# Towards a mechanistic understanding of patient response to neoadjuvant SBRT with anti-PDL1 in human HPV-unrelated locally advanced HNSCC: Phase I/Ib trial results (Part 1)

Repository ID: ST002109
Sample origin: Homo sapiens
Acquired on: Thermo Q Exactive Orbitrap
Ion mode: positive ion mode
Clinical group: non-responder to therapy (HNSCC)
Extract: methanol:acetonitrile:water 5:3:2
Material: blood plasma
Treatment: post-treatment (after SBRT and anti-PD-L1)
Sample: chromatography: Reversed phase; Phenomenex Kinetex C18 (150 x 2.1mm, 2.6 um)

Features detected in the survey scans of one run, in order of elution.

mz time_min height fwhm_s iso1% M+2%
170.081 2.00 1.8e4 2 - -
344.279 2.01 2.3e5 4 30 -
75.101 2.01 1.9e5 3 - -
118.050 2.01 1.4e5 2 - -
356.279 2.01 1.2e5 4 - -
85.085 2.01 1.2e5 3 - -
322.186 2.01 8.6e4 4 - -
88.113 2.01 7.4e4 3 - -
103.051 2.01 6.8e4 3 - -
197.165 2.01 4.5e4 5 - -
132.531 2.01 4.2e4 3 - -
136.022 2.01 3.8e4 4 - -
214.253 2.01 3.7e4 2 - -
111.092 2.01 3.2e4 4 - -
241.216 2.01 2.9e4 4 - -
181.159 2.01 2.5e4 4 - -
153.066 2.01 2.5e4 3 - -
143.107 2.01 2.4e4 3 - -
124.076 2.01 2.2e4 2 - -
112.040 2.01 1.8e4 3 - -
239.164 2.01 1.7e4 5 - -
254.248 2.01 1.5e5 4 12 -
83.041 2.01 1.1e5 2 - -
295.227 2.01 7.3e4 10 - -
239.127 2.01 3.8e4 2 - -
423.288 2.01 3.5e4 3 - -
338.341 2.01 3.0e4 4 - -
94.066 2.01 2.8e4 4 - -
115.051 2.01 2.2e4 5 - -
747.572 2.01 2.1e4 3 - -
546.356 2.02 2.1e5 4 37 -
163.112 2.02 2.0e5 3 - -
209.117 2.02 1.7e5 2 - -
121.065 2.02 1.1e5 2 - -
331.247 2.02 8.6e4 5 28 -
370.067 2.02 6.4e4 4 - -
163.075 2.02 6.2e4 3 - -
82.639 2.02 5.8e4 4 - -
149.060 2.02 5.7e4 3 - -
394.295 2.02 5.5e4 3 - -
